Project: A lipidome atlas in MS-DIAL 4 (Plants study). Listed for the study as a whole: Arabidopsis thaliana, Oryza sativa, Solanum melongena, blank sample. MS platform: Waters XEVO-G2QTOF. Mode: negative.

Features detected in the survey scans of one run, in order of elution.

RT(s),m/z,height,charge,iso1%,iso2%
170,773.464,5.1e2,-,-,-
170,299.868,3.5e2,-,-,-
170,123.057,3.5e2,-,-,-
170,842.528,2.8e2,-,-,-
170,831.498,5.3e2,-,-,-
170,857.536,4.3e2,-,-,-
170,635.388,3.0e2,-,-,-
170,320.718,2.8e2,-,-,-
170,809.510,2.5e2,-,-,-
170,646.423,2.3e2,-,-,-
170,145.928,2.2e2,-,-,-
170,101.933,4.3e2,-,-,-
170,758.474,3.0e2,-,-,-
170,134.037,2.6e2,-,-,-
171,106.041,4.0e2,-,-,-
171,137.010,2.3e2,-,-,-
171,704.403,3.4e2,-,-,-
172,200.855,3.0e2,-,-,-
172,123.060,2.9e2,-,-,-
172,928.593,2.8e2,-,-,-
172,101.934,6.8e2,-,-,-
172,221.842,6.2e2,-,-,-
172,835.508,3.9e2,-,-,-
172,857.547,3.4e2,-,-,-
172,798.460,3.0e2,-,-,-
172,136.051,2.8e2,-,-,-
172,320.720,2.3e2,-,-,-
173,859.452,3.6e2,-,-,-
173,106.044,3.3e2,-,-,-
173,144.883,3.2e2,-,-,-
173,148.053,2.7e2,-,-,-
173,996.559,2.6e2,-,-,-
173,136.056,2.7e2,-,-,-
173,824.494,2.5e2,-,-,-
173,810.493,2.3e2,-,-,-
174,809.506,5.7e2,-,-,-
174,101.932,5.4e2,-,-,-
174,838.537,4.2e2,-,-,-
174,974.581,3.9e2,-,-,-
174,997.586,3.9e2,-,-,-
174,882.566,3.1e2,-,-,-
174,831.533,3.3e2,-,-,-
174,123.055,2.9e2,-,-,-
174,137.010,2.8e2,-,-,-
174,322.715,2.4e2,-,-,-
174,613.406,4.5e2,-,-,-
174,401.159,3.9e2,-,-,-
174,859.551,3.8e2,-,-,-
174,822.538,3.7e2,-,-,-
174,924.514,3.3e2,-,-,-
174,956.459,2.5e2,-,-,-
174,762.251,2.4e2,-,-,-
175,594.392,6.5e2,-,-,-
175,384.163,5.7e2,-,-,-
175,759.484,5.5e2,1,47,-
175,124.051,4.3e2,-,-,-
175,998.581,3.3e2,-,-,-
175,728.444,3.2e2,-,-,-
175,231.930,3.2e2,-,-,-
175,142.884,3.1e2,-,-,-
175,797.466,3.0e2,-,-,-
176,101.936,6.6e2,-,-,-
176,403.166,3.9e2,-,-,-
176,144.882,3.5e2,-,-,-
177,944.577,5.7e2,-,-,-
177,353.309,3.9e2,-,-,-
177,999.580,3.4e2,-,-,-
177,136.052,3.1e2,-,-,-
177,122.038,2.4e2,-,-,-
177,106.041,3.2e2,-,-,-
178,874.424,2.2e2,-,-,-
178,824.549,6.9e2,-,-,-
178,868.508,4.2e2,-,-,-
178,341.269,5.2e2,-,-,-
178,759.473,4.7e2,-,-,-
178,187.943,2.5e2,-,-,-
178,965.496,5.1e2,1,59,-
178,107.023,2.2e2,-,-,-
179,805.512,3.8e2,-,-,-
179,200.858,4.9e2,-,-,-
179,842.484,4.4e2,-,-,-
179,853.519,4.1e2,-,-,-
179,830.528,2.5e2,-,-,-
179,948.483,2.2e2,-,-,-
179,807.500,6.6e2,-,-,-
179,827.476,6.3e2,-,-,-
179,136.049,3.5e2,-,-,-
179,134.036,3.0e2,-,-,-
179,850.511,3.5e2,-,-,-
179,887.491,3.4e2,-,-,-
179,903.473,2.7e2,-,-,-
180,400.150,3.5e2,-,-,-
180,759.482,3.2e2,-,-,-
180,849.532,2.6e2,-,-,-
180,662.443,2.5e2,-,-,-
180,403.309,2.5e2,-,-,-
180,789.519,2.7e2,-,-,-
180,857.539,4.9e2,-,-,-
180,125.033,2.4e2,-,-,-
180,195.813,6.6e2,-,-,-
180,812.461,4.5e2,-,-,-
180,116.927,2.2e2,-,-,-
181,841.540,5.5e2,-,-,-
181,382.179,5.4e2,-,-,-
181,887.477,3.2e2,-,-,-
181,646.418,3.1e2,-,-,-
181,150.064,2.3e2,-,-,-
181,807.498,6.4e2,-,-,-
181,221.842,5.5e2,-,-,-
181,400.145,5.3e2,-,-,-
181,101.934,5.2e2,-,-,-
181,774.505,4.3e2,-,-,-
181,199.805,3.6e2,-,-,-
181,597.383,2.6e2,1,42,-
181,137.035,3.0e2,-,-,-
181,317.835,2.7e2,-,-,-
181,322.720,2.6e2,-,-,-
181,148.048,2.5e2,-,-,-
182,159.977,6.7e2,-,-,-
182,844.540,3.0e2,-,-,-
182,153.871,2.3e2,-,-,-
182,110.036,2.9e2,-,-,-
182,832.534,5.4e2,-,-,-
182,429.184,3.0e2,-,-,-
182,596.386,2.6e2,-,-,-
182,197.809,6.5e2,-,-,-
182,809.519,3.9e2,-,-,-
183,546.161,3.0e2,-,-,-
183,1015.576,2.8e2,-,-,-
183,419.296,5.2e2,-,-,-
183,806.528,4.4e2,-,-,-
183,124.051,4.2e2,-,-,-
183,757.469,2.6e2,-,-,-
183,136.051,4.8e2,-,-,-
183,421.289,2.6e2,-,-,-
183,419.290,5.8e2,-,-,-
183,420.299,2.5e2,-,-,-
183,695.478,2.3e2,-,-,-
184,635.385,4.1e2,-,-,-
184,810.516,3.2e2,-,-,-
184,963.591,2.7e2,-,-,-
184,636.401,3.6e2,-,-,-
184,259.815,2.6e2,-,-,-
184,757.458,2.5e2,-,-,-
184,297.877,2.5e2,-,-,-
184,930.605,5.9e2,-,-,-
184,139.051,3.2e2,-,-,-
184,671.466,3.5e2,-,-,-
184,299.869,2.2e2,-,-,-
185,221.843,5.5e2,-,-,-
185,200.854,4.6e2,-,-,-
185,884.569,4.6e2,-,-,-
185,115.921,2.6e2,-,-,-
185,991.602,2.6e2,-,-,-
185,196.886,2.5e2,-,-,-
185,197.808,6.6e2,-,-,-
185,102.932,2.8e2,-,-,-
186,956.517,5.9e2,1,84,-
186,142.882,3.0e2,-,-,-
186,150.068,2.9e2,-,-,-
186,998.570,2.9e2,-,-,-
186,832.525,4.9e2,-,-,-
186,918.529,2.3e2,-,-,-
187,975.593,6.0e2,-,-,-
188,824.537,4.3e2,-,-,-
188,958.496,4.2e2,-,-,-
188,943.508,2.3e2,-,-,-
189,910.577,4.0e2,-,-,-
189,853.544,3.2e2,-,-,-
189,134.034,2.4e2,-,-,-
189,1116.596,2.2e2,-,-,-
189,820.529,5.6e2,-,-,-
189,788.506,4.0e2,-,-,-
189,110.040,3.4e2,-,-,-
189,967.509,2.7e2,-,-,-
189,912.579,2.2e2,-,-,-
190,802.480,5.5e2,-,-,-
190,200.858,2.2e2,-,-,-
190,834.410,6.5e2,-,-,-
190,837.540,5.5e2,-,-,-
190,832.440,3.8e2,1,84,-
191,821.546,5.4e2,-,-,-
191,824.549,3.4e2,-,-,-
192,827.477,4.0e2,-,-,-
192,902.548,2.4e2,-,-,-
192,744.496,2.4e2,-,-,-
192,367.320,2.2e2,-,-,-
192,662.435,2.2e2,-,-,-
193,612.400,5.8e2,-,-,-
193,144.881,4.6e2,-,-,-
193,199.801,3.3e2,-,-,-
193,633.438,3.1e2,-,-,-
193,129.934,2.8e2,-,-,-
193,972.627,2.2e2,-,-,-
193,860.569,6.0e2,-,-,-
194,134.037,3.2e2,-,-,-
194,127.052,2.6e2,-,-,-
195,978.422,3.6e2,-,-,-
195,187.943,3.1e2,-,-,-
195,485.279,3.0e2,-,-,-
